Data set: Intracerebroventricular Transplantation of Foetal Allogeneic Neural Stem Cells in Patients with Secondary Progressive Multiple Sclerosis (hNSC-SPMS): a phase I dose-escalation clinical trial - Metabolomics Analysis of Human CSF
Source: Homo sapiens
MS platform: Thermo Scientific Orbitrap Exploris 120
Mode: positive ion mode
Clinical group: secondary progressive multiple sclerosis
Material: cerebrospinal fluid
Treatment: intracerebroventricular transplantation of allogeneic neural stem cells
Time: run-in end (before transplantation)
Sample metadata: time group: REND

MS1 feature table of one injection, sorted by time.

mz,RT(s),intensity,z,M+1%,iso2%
539.147,241,7.1e4,-,-,-
251.935,241,6.8e4,-,-,-
285.206,241,6.6e4,-,-,-
103.011,241,6.3e4,-,-,-
190.071,241,1.1e5,-,-,-
83.038,241,8.7e4,-,-,-
955.120,242,1.4e5,-,-,-
102.010,242,1.3e5,-,-,-
954.049,242,1.1e5,-,-,-
487.110,242,8.7e4,-,-,-
241.884,242,5.9e4,-,-,-
172.991,242,5.4e4,-,-,-
277.860,242,5.2e4,-,-,-
132.066,242,5.1e4,-,-,-
119.029,242,2.4e5,-,-,-
98.016,242,1.7e5,-,-,-
170.488,242,8.8e4,-,-,-
113.029,243,1.0e5,-,-,-
131.035,243,8.6e4,-,-,-
119.517,243,8.3e4,-,-,-
90.055,243,8.3e4,-,-,-
256.235,243,6.9e4,-,-,-
263.237,243,5.7e4,-,-,-
119.516,243,5.7e4,-,-,-
235.960,243,5.5e4,-,-,-
575.106,243,8.1e4,-,-,-
221.035,243,7.2e4,-,-,-
224.992,243,5.7e4,-,-,-
703.215,243,7.2e4,-,-,-
404.816,243,6.8e4,-,-,-
127.972,243,5.8e4,-,-,-
257.211,243,5.3e4,-,-,-
407.820,243,5.3e4,-,-,-
342.308,243,4.9e4,-,-,-
94.547,243,7.8e4,-,-,-
162.998,243,7.4e4,-,-,-
201.984,243,6.6e4,-,-,-
112.023,244,7.8e4,-,-,-
171.959,244,6.3e4,-,-,-
115.522,244,5.8e4,-,-,-
522.137,244,1.1e5,-,-,-
67.996,244,8.5e4,-,-,-
78.500,244,6.0e4,-,-,-
169.960,244,5.6e4,-,-,-
114.961,244,5.4e4,-,-,-
89.003,244,7.3e4,-,-,-
160.972,244,5.7e4,-,-,-
149.940,244,4.9e4,-,-,-
120.526,244,5.9e4,-,-,-
172.991,244,5.9e4,-,-,-
168.484,245,7.4e4,-,-,-
234.957,245,5.8e4,-,-,-
130.979,245,5.1e4,-,-,-
343.248,245,5.1e4,-,-,-
270.215,245,7.5e4,-,-,-
596.156,245,7.0e4,-,-,-
746.155,245,5.1e4,-,-,-
557.174,245,8.3e4,-,-,-
132.975,245,5.3e4,-,-,-
501.087,245,5.0e4,-,-,-
147.971,245,2.0e5,-,-,-
242.983,245,1.4e5,-,-,-
217.998,245,5.0e4,-,-,-
74.060,246,6.4e4,-,-,-
160.973,246,5.8e4,-,-,-
112.520,246,2.5e5,-,-,-
333.291,246,5.2e4,-,-,-
256.235,246,5.2e4,-,-,-
130.050,246,5.0e4,-,-,-
195.088,246,4.8e4,-,-,-
173.989,246,9.4e4,-,-,-
537.167,246,5.4e4,-,-,-
163.984,246,5.3e4,-,-,-
102.509,247,3.5e5,-,-,-
181.996,247,1.4e5,-,-,-
249.957,247,9.1e4,-,-,-
86.006,247,6.0e4,-,-,-
129.536,247,5.9e4,-,-,-
535.171,247,7.8e4,-,-,-
172.996,247,5.2e4,-,-,-
90.508,247,6.7e5,-,-,-
89.010,247,1.7e5,-,-,-
156.976,247,7.0e4,-,-,-
243.196,247,5.4e4,-,-,-
168.999,247,4.9e4,-,-,-
120.089,247,4.7e4,-,-,-
197.992,247,7.4e4,-,-,-
248.148,247,6.7e4,-,-,-
342.308,247,6.6e4,-,-,-
217.003,247,5.7e4,-,-,-
236.939,247,5.3e4,-,-,-
298.086,247,4.8e4,-,-,-
184.986,248,6.4e5,-,-,-
98.014,248,3.1e5,-,-,-
128.951,248,1.1e5,-,-,-
303.884,248,5.8e4,-,-,-
111.522,248,5.9e5,-,-,-
259.894,248,6.4e4,-,-,-
122.019,248,6.1e4,-,-,-
334.047,248,5.8e4,-,-,-
